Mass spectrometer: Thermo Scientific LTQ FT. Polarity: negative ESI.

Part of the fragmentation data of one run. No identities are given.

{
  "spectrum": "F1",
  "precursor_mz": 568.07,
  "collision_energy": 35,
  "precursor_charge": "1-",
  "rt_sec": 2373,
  "peak_list": [[201.08,0.191],[206.98,0.188],[218.87,0.042],[245.26,0.053],[304.07,0.157],[323.00,0.033],[347.77,1.000],[407.19,0.038],[500.81,0.108],[508.80,0.034],[520.72,0.059],[521.77,0.076],[524.58,0.097],[525.23,0.314]]
}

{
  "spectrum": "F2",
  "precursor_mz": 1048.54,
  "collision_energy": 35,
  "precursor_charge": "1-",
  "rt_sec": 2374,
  "peak_list": [[668.19,0.056],[710.02,0.067],[1002.25,1.000]]
}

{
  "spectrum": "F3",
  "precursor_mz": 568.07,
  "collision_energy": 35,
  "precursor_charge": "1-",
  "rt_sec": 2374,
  "peak_list": [[201.07,0.115],[207.07,0.242],[218.97,0.041],[304.07,0.187],[322.85,0.044],[347.80,1.000],[348.92,0.043],[498.71,0.030],[500.87,0.044],[520.81,0.059],[521.88,0.064],[524.99,0.240]]
}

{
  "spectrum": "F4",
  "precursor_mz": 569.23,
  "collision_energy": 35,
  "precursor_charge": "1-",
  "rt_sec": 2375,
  "peak_list": [[201.11,0.075],[206.94,0.161],[218.83,0.044],[304.11,0.126],[347.87,1.000],[348.85,0.164],[500.21,0.039],[500.85,0.062],[521.83,0.042],[523.68,0.032],[525.11,0.154],[526.18,0.044]]
}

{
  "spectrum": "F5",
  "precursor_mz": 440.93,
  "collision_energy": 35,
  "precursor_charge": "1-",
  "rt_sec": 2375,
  "peak_list": [[160.90,0.133],[162.89,0.092],[218.89,1.000],[219.85,0.206],[220.93,0.904],[221.90,0.039],[286.83,0.136],[288.80,0.101],[304.87,0.043],[372.76,0.196],[394.39,0.095],[395.41,0.035],[396.63,0.102]]
}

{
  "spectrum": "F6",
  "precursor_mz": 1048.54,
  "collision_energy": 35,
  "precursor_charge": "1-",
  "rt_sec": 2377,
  "peak_list": [[668.04,0.083],[709.96,0.072],[1001.61,0.053],[1002.22,1.000]]
}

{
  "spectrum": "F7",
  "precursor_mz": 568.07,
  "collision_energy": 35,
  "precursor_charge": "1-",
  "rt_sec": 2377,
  "peak_list": [[201.07,0.046],[206.95,0.245],[304.04,0.210],[324.83,0.039],[347.34,0.086],[347.95,1.000],[407.31,0.046],[500.87,0.151],[508.65,0.034],[510.71,0.032],[520.80,0.082],[521.89,0.042],[522.59,0.036],[525.18,0.131]]
}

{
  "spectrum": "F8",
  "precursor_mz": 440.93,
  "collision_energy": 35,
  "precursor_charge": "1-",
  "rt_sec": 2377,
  "peak_list": [[160.89,0.093],[162.86,0.078],[218.92,1.000],[219.88,0.190],[220.91,0.849],[286.90,0.129],[288.84,0.094],[371.62,0.036],[372.70,0.206],[373.80,0.043],[394.80,0.099],[395.73,0.037],[396.86,0.044],[422.88,0.038]]
}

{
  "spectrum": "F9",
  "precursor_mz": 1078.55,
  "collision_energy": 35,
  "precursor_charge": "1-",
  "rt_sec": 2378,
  "peak_list": [[1030.31,0.037],[1032.24,1.000]]
}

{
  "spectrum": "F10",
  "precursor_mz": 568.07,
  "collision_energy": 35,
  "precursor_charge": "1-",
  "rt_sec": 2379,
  "peak_list": [[207.02,0.192],[304.11,0.145],[347.89,1.000],[348.93,0.032],[499.88,0.052],[500.77,0.077],[508.91,0.069],[510.79,0.057],[520.88,0.043],[521.94,0.055],[522.94,0.041],[525.25,0.046]]
}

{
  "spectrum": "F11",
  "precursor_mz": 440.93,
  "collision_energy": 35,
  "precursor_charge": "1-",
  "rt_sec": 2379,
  "peak_list": [[160.95,0.072],[162.97,0.084],[218.88,1.000],[219.99,0.160],[220.89,0.824],[222.02,0.031],[286.87,0.080],[288.89,0.071],[372.64,0.253],[373.96,0.040],[394.70,0.062],[396.57,0.047]]
}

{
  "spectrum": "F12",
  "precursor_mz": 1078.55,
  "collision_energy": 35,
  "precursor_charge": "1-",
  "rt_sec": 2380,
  "peak_list": [[1030.35,0.056],[1032.24,1.000]]
}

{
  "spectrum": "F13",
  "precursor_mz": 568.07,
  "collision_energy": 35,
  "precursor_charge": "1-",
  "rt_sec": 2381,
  "peak_list": [[206.94,0.178],[218.93,0.063],[304.09,0.173],[322.89,0.045],[347.91,1.000],[348.90,0.036],[498.66,0.032],[500.89,0.088],[509.05,0.040],[520.62,0.055],[521.77,0.070],[524.89,0.035]]
}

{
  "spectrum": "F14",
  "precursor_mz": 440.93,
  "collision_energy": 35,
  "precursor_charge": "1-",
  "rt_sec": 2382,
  "peak_list": [[161.03,0.131],[162.95,0.090],[218.88,1.000],[220.05,0.209],[220.92,0.799],[221.94,0.069],[286.86,0.165],[288.85,0.093],[304.82,0.048],[372.74,0.281],[373.80,0.074],[394.47,0.071],[395.90,0.035],[396.77,0.090]]
}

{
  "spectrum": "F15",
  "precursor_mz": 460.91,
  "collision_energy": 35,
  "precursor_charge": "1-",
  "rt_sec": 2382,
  "peak_list": [[160.97,0.046],[218.96,0.078],[392.92,0.044],[402.86,1.000],[403.82,0.153],[414.08,0.061],[415.12,0.082],[416.18,0.042]]
}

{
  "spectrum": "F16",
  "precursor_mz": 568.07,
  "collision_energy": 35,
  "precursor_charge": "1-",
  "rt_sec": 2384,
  "peak_list": [[206.93,0.166],[304.00,0.150],[347.90,1.000],[500.95,0.106],[510.56,0.032],[521.00,0.077],[521.82,0.052],[524.18,0.034]]
}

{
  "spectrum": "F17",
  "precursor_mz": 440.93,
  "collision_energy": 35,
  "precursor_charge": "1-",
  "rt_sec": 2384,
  "peak_list": [[160.89,0.098],[162.89,0.081],[218.85,0.939],[219.95,0.163],[220.86,1.000],[221.96,0.049],[286.91,0.104],[288.82,0.065],[371.91,0.068],[372.85,0.137],[373.73,0.076],[394.85,0.095],[395.81,0.043],[396.76,0.076]]
}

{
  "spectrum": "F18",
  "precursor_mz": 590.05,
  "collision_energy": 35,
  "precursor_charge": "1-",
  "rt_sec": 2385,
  "peak_list": [[207.03,0.611],[304.08,0.556],[448.91,0.971],[449.80,0.212],[520.66,0.175],[522.08,0.116],[522.82,1.000],[531.81,0.574],[532.87,0.166],[542.84,0.232],[543.59,0.116],[544.19,0.138],[544.84,0.147],[545.89,0.092]]
}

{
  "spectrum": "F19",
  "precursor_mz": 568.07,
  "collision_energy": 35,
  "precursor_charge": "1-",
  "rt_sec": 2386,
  "peak_list": [[207.08,0.193],[304.06,0.137],[347.81,1.000],[498.88,0.053],[500.66,0.057],[508.78,0.033],[520.56,0.046],[521.27,0.055],[522.98,0.057],[533.55,0.032]]
}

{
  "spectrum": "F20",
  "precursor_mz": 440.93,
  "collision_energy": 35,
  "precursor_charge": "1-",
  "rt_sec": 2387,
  "peak_list": [[160.90,0.132],[162.94,0.061],[218.87,1.000],[219.88,0.161],[220.87,0.684],[221.88,0.038],[286.84,0.112],[289.00,0.034],[371.80,0.045],[372.76,0.161],[395.00,0.072],[395.74,0.033],[396.76,0.087]]
}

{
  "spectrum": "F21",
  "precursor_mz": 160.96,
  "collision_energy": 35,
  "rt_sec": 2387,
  "peak_list": [[72.85,0.016],[88.01,0.025],[92.84,0.042],[100.99,0.075],[113.05,0.080],[114.82,0.027],[115.88,0.019],[124.85,0.377],[131.17,0.084],[133.16,0.024],[142.93,0.077],[144.09,0.024],[160.84,1.000]]
}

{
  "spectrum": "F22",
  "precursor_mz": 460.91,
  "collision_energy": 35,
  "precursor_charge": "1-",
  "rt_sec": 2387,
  "peak_list": [[160.95,0.038],[206.91,0.032],[218.96,0.106],[392.93,0.044],[402.77,1.000],[403.90,0.173],[413.74,0.072],[415.03,0.148],[415.88,0.075],[416.68,0.033]]
}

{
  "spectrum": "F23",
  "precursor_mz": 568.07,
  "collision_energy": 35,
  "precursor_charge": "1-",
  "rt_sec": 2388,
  "peak_list": [[207.09,0.193],[219.06,0.051],[304.10,0.157],[324.87,0.043],[347.81,1.000],[348.68,0.054],[499.79,0.042],[500.81,0.086],[508.91,0.059],[510.89,0.034],[520.81,0.035],[521.74,0.060],[522.45,0.035],[523.24,0.062]]
}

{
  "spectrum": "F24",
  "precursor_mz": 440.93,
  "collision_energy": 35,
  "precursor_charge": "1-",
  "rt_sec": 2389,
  "peak_list": [[160.90,0.150],[162.94,0.078],[218.86,1.000],[219.86,0.166],[220.82,0.898],[286.95,0.136],[288.89,0.068],[303.75,0.032],[372.14,0.037],[372.94,0.133],[373.87,0.036],[394.99,0.100],[395.90,0.061],[396.86,0.053]]
}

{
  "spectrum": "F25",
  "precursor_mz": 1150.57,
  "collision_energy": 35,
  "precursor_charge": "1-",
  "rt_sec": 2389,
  "peak_list": [[1102.09,0.049],[1104.37,1.000]]
}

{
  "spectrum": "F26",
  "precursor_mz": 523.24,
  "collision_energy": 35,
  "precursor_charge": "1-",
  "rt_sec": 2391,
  "peak_list": [[343.24,0.031],[455.96,0.045],[464.73,0.319],[465.91,0.047],[466.87,0.231],[477.09,1.000],[477.99,0.061],[479.83,0.033]]
}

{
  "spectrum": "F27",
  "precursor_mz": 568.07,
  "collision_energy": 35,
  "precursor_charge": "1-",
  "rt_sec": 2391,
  "peak_list": [[207.07,0.183],[304.00,0.131],[322.84,0.031],[347.87,1.000],[498.59,0.054],[500.60,0.086],[509.04,0.056],[521.62,0.032],[522.78,0.064]]
}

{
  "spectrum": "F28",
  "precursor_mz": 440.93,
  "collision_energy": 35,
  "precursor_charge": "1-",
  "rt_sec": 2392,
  "peak_list": [[160.95,0.139],[162.96,0.068],[218.90,1.000],[219.90,0.220],[220.89,0.827],[221.95,0.047],[286.90,0.143],[288.94,0.070],[371.96,0.031],[372.72,0.183],[373.71,0.041],[394.94,0.088],[396.74,0.041]]
}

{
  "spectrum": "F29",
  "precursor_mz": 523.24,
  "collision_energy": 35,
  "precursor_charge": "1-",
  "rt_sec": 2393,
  "peak_list": [[456.01,0.058],[464.83,0.287],[465.89,0.056],[466.76,0.303],[477.08,1.000],[478.02,0.053]]
}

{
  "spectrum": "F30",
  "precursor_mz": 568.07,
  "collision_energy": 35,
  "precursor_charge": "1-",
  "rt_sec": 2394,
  "peak_list": [[207.07,0.115],[242.82,0.038],[304.02,0.117],[347.82,1.000],[429.10,0.043],[500.74,0.097],[520.70,0.031],[521.50,0.043],[522.51,0.034],[523.14,0.044]]
}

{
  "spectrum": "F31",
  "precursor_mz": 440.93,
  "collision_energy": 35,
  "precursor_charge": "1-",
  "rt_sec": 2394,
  "peak_list": [[160.98,0.116],[162.94,0.081],[218.86,1.000],[219.88,0.138],[220.84,0.987],[286.83,0.099],[288.82,0.079],[371.87,0.038],[372.84,0.229],[373.68,0.056],[394.45,0.036],[395.06,0.063],[395.78,0.052],[396.83,0.090]]
}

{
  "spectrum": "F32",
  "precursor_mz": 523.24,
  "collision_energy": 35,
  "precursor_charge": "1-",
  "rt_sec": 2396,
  "peak_list": [[455.97,0.031],[464.72,0.256],[465.67,0.038],[466.76,0.299],[477.10,1.000],[478.19,0.043]]
}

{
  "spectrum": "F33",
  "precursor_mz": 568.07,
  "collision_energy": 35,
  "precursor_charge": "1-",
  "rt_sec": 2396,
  "peak_list": [[207.05,0.190],[304.14,0.172],[347.82,1.000],[499.07,0.036],[500.64,0.116],[508.95,0.032],[521.04,0.059],[522.08,0.040],[549.10,0.030]]
}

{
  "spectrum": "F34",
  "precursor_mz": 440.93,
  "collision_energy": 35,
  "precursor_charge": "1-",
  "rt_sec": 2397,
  "peak_list": [[160.96,0.074],[163.01,0.066],[218.92,1.000],[219.98,0.116],[220.94,0.771],[221.95,0.041],[286.87,0.102],[288.87,0.071],[304.88,0.044],[371.63,0.060],[372.71,0.243],[394.81,0.128],[396.86,0.066],[422.74,0.035]]
}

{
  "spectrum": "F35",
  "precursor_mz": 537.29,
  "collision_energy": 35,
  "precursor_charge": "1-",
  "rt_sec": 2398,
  "peak_list": [[329.27,0.624],[467.84,0.038],[490.10,0.164],[490.78,1.000],[494.80,0.030]]
}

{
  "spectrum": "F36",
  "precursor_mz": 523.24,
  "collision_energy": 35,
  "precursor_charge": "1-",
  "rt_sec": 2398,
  "peak_list": [[455.73,0.046],[464.84,0.355],[465.87,0.094],[466.88,0.426],[477.08,1.000],[477.97,0.077],[479.82,0.059]]
}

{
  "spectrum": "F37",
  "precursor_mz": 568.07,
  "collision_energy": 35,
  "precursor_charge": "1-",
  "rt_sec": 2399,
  "peak_list": [[207.05,0.266],[243.03,0.043],[304.01,0.142],[347.78,1.000],[348.78,0.037],[500.76,0.095],[508.81,0.043],[521.16,0.042],[522.02,0.044],[522.99,0.064],[524.18,0.031]]
}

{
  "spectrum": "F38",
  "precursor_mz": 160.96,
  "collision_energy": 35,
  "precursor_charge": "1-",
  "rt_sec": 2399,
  "peak_list": [[70.87,0.066],[84.98,0.023],[100.85,0.076],[112.99,0.201],[115.07,0.064],[115.70,0.023],[118.01,0.023],[125.02,0.472],[129.88,0.070],[131.14,0.039],[143.02,0.108],[160.96,1.000]]
}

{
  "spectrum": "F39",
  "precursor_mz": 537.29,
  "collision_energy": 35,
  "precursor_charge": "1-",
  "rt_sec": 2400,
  "peak_list": [[329.18,0.822],[467.83,0.043],[490.14,0.259],[490.78,1.000],[491.69,0.038],[494.82,0.045],[518.55,0.033]]
}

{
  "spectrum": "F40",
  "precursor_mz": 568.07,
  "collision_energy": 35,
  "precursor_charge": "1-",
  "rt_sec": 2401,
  "peak_list": [[207.00,0.182],[304.05,0.185],[347.84,1.000],[498.68,0.034],[500.78,0.077],[511.01,0.043],[520.86,0.082],[521.70,0.053],[522.75,0.030],[525.01,0.040]]
}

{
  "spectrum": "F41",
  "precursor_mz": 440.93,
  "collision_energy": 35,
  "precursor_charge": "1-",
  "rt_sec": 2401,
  "peak_list": [[160.90,0.102],[162.88,0.064],[218.90,1.000],[219.95,0.151],[220.80,0.915],[221.88,0.039],[286.87,0.133],[289.01,0.097],[356.66,0.037],[371.95,0.044],[372.82,0.156],[373.78,0.049],[393.89,0.042],[395.09,0.052]]
}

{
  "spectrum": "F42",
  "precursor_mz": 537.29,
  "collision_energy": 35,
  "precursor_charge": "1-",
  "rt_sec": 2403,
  "peak_list": [[329.18,0.903],[468.61,0.036],[490.20,0.283],[490.84,1.000]]
}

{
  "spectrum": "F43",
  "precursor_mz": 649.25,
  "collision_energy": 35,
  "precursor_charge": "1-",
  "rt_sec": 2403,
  "peak_list": [[406.07,0.057],[434.11,0.169],[435.16,0.055],[450.09,0.056],[478.09,1.000],[479.10,0.238],[492.91,0.099],[494.08,0.226],[495.14,0.035],[599.27,0.828],[600.45,0.282],[605.18,0.959],[606.30,0.327]]
}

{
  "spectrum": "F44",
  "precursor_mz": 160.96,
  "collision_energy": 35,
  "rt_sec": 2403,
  "peak_list": [[84.98,0.055],[88.83,0.060],[92.76,0.043],[99.06,0.023],[101.04,0.069],[113.09,0.154],[116.23,0.045],[117.03,0.141],[125.04,0.630],[130.82,0.091],[143.03,0.045],[143.96,0.028],[161.02,1.000]]
}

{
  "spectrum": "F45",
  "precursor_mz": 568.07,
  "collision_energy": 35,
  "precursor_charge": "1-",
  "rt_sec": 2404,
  "peak_list": [[206.94,0.189],[218.93,0.051],[304.05,0.135],[347.84,1.000],[499.71,0.041],[500.77,0.134],[508.78,0.039],[520.67,0.053],[521.58,0.062],[522.87,0.102],[524.18,0.058]]
}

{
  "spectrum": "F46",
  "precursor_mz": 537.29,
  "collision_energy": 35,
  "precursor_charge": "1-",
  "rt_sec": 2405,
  "peak_list": [[329.20,1.000],[467.90,0.046],[490.22,0.167],[490.96,0.871]]
}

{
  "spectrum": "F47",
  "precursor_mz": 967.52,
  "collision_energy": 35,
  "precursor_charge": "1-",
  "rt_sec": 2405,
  "peak_list": [[921.28,1.000]]
}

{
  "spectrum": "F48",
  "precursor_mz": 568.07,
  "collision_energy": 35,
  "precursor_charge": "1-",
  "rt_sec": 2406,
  "peak_list": [[207.02,0.137],[218.95,0.061],[304.08,0.139],[347.91,1.000],[432.76,0.044],[500.66,0.107],[521.74,0.031],[523.05,0.069],[524.70,0.038]]
}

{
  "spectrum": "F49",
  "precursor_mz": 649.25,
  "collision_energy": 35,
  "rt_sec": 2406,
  "peak_list": [[433.45,0.035],[434.09,0.103],[435.24,0.037],[450.17,0.057],[478.08,0.662],[479.07,0.255],[493.17,0.033],[494.21,0.109],[495.19,0.035],[599.27,1.000],[600.35,0.376],[603.10,0.041],[605.07,0.707],[606.19,0.128]]
}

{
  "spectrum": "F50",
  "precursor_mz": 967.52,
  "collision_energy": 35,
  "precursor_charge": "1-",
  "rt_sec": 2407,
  "peak_list": [[921.28,1.000]]
}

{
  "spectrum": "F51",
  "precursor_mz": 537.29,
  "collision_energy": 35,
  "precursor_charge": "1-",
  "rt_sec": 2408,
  "peak_list": [[329.18,1.000],[489.97,0.102],[490.78,0.606]]
}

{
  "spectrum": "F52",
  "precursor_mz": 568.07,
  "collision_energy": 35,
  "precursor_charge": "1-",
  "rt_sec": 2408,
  "peak_list": [[206.94,0.179],[304.13,0.202],[347.79,1.000],[348.82,0.062],[498.50,0.061],[500.61,0.073],[508.72,0.036],[521.89,0.139],[523.09,0.099],[524.51,0.042]]
}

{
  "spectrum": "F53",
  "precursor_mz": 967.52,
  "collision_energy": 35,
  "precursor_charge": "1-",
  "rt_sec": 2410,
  "peak_list": [[921.28,1.000]]
}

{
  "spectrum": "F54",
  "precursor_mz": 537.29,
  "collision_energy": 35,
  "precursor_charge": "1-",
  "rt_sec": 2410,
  "peak_list": [[329.22,1.000],[490.21,0.161],[490.84,0.482]]
}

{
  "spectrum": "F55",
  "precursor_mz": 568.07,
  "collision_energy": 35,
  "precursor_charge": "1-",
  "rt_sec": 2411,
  "peak_list": [[206.96,0.185],[218.97,0.032],[304.02,0.162],[347.86,1.000],[500.87,0.092],[508.68,0.037],[521.74,0.084],[523.02,0.101]]
}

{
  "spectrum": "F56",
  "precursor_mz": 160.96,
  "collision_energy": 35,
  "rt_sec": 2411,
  "peak_list": [[58.83,0.031],[72.83,0.020],[88.86,0.020],[99.08,0.018],[112.90,0.053],[116.16,0.050],[124.94,0.561],[130.88,0.098],[160.89,1.000]]
}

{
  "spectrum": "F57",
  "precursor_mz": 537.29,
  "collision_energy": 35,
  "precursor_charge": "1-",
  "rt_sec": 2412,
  "peak_list": [[329.17,1.000],[490.17,0.125],[490.85,0.399]]
}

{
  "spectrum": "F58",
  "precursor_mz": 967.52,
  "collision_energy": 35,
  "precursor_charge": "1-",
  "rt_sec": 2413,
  "peak_list": [[920.31,0.069],[921.35,1.000],[949.12,0.038]]
}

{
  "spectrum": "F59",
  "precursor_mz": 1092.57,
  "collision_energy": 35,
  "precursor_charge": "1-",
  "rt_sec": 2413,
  "peak_list": [[1046.25,1.000]]
}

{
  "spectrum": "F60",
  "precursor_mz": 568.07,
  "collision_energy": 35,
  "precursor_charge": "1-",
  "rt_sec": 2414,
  "peak_list": [[206.88,0.277],[218.87,0.084],[304.08,0.200],[347.81,1.000],[432.57,0.031],[498.83,0.049],[499.68,0.043],[500.75,0.087],[520.80,0.043],[521.57,0.056],[522.42,0.039],[523.17,0.054],[524.26,0.033]]
}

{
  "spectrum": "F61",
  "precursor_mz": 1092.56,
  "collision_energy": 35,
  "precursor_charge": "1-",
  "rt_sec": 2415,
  "peak_list": [[1046.28,1.000]]
}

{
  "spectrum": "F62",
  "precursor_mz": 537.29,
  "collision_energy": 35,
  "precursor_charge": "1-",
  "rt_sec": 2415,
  "peak_list": [[329.16,1.000],[490.12,0.065],[490.79,0.444]]
}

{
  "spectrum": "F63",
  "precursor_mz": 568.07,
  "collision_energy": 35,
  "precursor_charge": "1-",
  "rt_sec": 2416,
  "peak_list": [[207.01,0.190],[218.90,0.040],[304.10,0.204],[347.92,1.000],[498.69,0.031],[500.62,0.064],[508.81,0.055],[520.83,0.071],[521.77,0.069],[522.83,0.073],[524.91,0.042]]
}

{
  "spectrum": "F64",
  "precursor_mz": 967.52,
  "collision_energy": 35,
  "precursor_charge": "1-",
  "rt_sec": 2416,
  "peak_list": [[744.10,0.067],[804.67,0.061],[805.50,0.046],[829.28,0.047],[890.01,0.050],[899.53,0.072],[904.24,0.052],[918.96,0.070],[920.91,0.551],[921.52,1.000],[933.27,0.070],[934.92,0.172],[947.34,0.065],[948.41,0.081]]
}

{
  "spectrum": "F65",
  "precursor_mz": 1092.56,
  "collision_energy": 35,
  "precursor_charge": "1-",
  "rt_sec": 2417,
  "peak_list": [[1046.24,1.000]]
}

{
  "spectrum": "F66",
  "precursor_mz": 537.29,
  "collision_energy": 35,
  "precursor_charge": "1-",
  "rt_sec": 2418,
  "peak_list": [[329.18,1.000],[489.80,0.038],[490.71,0.478],[494.71,0.031]]
}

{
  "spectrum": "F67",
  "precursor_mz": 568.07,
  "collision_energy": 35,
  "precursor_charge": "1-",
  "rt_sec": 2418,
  "peak_list": [[207.04,0.156],[218.86,0.040],[304.12,0.117],[347.94,1.000],[500.83,0.073],[508.65,0.035],[520.85,0.151],[521.88,0.040],[522.80,0.053]]
}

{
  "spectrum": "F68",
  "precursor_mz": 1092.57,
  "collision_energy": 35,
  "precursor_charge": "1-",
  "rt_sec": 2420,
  "peak_list": [[1046.24,1.000]]
}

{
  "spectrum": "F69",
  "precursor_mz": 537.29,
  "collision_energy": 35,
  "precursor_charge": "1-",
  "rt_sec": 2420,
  "peak_list": [[329.22,1.000],[467.99,0.030],[490.16,0.132],[490.83,0.452]]
}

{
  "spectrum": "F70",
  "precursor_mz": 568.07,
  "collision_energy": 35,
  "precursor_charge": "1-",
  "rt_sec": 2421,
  "peak_list": [[207.01,0.148],[218.87,0.034],[304.06,0.146],[347.92,1.000],[498.82,0.056],[499.76,0.046],[500.77,0.122],[520.92,0.146],[521.91,0.088]]
}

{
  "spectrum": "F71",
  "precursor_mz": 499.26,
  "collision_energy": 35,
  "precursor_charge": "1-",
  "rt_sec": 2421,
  "peak_list": [[416.01,0.036],[442.87,0.078],[451.87,0.034],[453.18,1.000],[454.00,0.073]]
}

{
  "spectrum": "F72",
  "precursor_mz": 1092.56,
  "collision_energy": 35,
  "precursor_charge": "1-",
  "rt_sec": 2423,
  "peak_list": [[1046.26,1.000]]
}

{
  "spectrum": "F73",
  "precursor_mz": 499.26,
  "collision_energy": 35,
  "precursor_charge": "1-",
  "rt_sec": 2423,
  "peak_list": [[442.78,0.046],[453.15,1.000],[453.99,0.038]]
}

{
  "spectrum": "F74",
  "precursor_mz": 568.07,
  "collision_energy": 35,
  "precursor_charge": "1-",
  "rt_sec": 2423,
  "peak_list": [[206.98,0.204],[304.03,0.178],[347.80,1.000],[500.82,0.088],[509.97,0.030],[520.15,0.052],[520.97,0.223],[521.98,0.116],[522.93,0.040],[524.83,0.101]]
}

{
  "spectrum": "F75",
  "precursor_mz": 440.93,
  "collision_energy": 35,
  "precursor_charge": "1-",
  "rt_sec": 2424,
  "peak_list": [[160.95,0.102],[162.93,0.083],[218.85,1.000],[219.84,0.150],[220.92,0.871],[221.95,0.056],[286.90,0.121],[289.01,0.070],[371.57,0.046],[372.73,0.208],[373.76,0.095],[394.60,0.078],[396.60,0.045],[421.02,0.047]]
}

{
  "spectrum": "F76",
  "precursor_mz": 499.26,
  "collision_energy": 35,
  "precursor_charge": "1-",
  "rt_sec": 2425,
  "peak_list": [[442.82,0.042],[453.14,1.000],[454.06,0.031]]
}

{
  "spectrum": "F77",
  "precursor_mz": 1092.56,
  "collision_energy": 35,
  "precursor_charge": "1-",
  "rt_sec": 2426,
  "peak_list": [[1046.29,1.000]]
}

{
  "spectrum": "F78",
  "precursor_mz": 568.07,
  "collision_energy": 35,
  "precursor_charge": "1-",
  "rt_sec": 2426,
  "peak_list": [[206.97,0.197],[218.86,0.031],[304.06,0.160],[322.86,0.036],[324.90,0.038],[347.82,1.000],[500.02,0.044],[500.85,0.107],[520.29,0.036],[521.01,0.259],[522.02,0.111],[522.94,0.054]]
}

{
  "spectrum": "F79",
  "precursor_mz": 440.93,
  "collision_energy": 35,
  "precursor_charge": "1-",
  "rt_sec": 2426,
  "peak_list": [[160.98,0.102],[162.89,0.091],[218.92,1.000],[219.96,0.159],[220.93,0.904],[221.89,0.049],[286.87,0.120],[288.85,0.070],[304.80,0.042],[371.79,0.050],[372.79,0.172],[394.91,0.073],[396.82,0.059],[422.99,0.033]]
}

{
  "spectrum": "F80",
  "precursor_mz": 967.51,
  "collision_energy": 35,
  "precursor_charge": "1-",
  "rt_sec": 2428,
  "peak_list": [[541.87,0.049],[805.00,0.051],[806.10,0.094],[831.60,0.034],[847.96,0.048],[892.30,0.052],[919.14,0.148],[920.65,0.188],[921.43,1.000],[923.06,0.045],[930.03,0.083],[935.18,0.032],[945.64,0.076],[948.23,0.065]]
}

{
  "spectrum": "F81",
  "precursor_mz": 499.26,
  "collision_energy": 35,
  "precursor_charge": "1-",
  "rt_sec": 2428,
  "peak_list": [[442.73,0.065],[451.64,0.036],[453.13,1.000],[454.17,0.036]]
}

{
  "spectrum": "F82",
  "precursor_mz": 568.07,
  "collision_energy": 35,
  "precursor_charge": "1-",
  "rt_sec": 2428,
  "peak_list": [[207.06,0.229],[304.02,0.179],[322.83,0.044],[347.80,1.000],[348.82,0.036],[498.74,0.050],[500.77,0.107],[510.84,0.049],[520.93,0.419],[521.76,0.044],[522.70,0.059],[525.29,0.045]]
}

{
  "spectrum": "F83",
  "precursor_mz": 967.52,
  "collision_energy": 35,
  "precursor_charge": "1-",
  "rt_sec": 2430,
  "peak_list": [[921.41,1.000],[945.68,0.066]]
}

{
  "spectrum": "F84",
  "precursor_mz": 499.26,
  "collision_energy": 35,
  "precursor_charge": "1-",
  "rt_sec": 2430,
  "peak_list": [[442.79,0.049],[453.14,1.000],[454.08,0.048]]
}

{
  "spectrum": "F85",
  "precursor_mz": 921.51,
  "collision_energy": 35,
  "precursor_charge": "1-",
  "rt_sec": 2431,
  "peak_list": [[597.17,0.043],[727.84,0.035],[759.30,1.000],[760.39,0.376]]
}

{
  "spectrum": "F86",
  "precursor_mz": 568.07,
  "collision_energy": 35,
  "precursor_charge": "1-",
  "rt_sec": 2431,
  "peak_list": [[206.96,0.209],[218.94,0.052],[304.05,0.174],[347.84,1.000],[348.78,0.049],[500.14,0.039],[500.90,0.055],[508.88,0.032],[510.82,0.036],[520.86,0.432],[521.84,0.186],[522.92,0.052],[524.79,0.051]]
}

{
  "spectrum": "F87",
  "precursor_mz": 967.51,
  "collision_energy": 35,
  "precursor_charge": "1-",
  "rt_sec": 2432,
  "peak_list": [[919.25,0.073],[920.76,0.101],[921.43,1.000],[945.30,0.065],[946.31,0.030]]
}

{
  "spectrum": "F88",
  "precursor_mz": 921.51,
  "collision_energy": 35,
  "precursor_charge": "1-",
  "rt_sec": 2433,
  "peak_list": [[597.36,0.059],[759.27,1.000],[760.29,0.291]]
}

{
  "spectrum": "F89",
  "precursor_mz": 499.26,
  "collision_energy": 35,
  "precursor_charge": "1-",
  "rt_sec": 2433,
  "peak_list": [[442.70,0.044],[451.63,0.030],[453.13,1.000],[454.03,0.045]]
}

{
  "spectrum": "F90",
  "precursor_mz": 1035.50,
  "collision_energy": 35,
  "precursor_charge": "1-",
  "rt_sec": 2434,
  "peak_list": [[989.12,1.000]]
}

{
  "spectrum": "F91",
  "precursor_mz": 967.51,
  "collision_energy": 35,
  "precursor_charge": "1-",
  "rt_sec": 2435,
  "peak_list": [[919.37,0.032],[921.31,1.000],[945.40,0.065]]
}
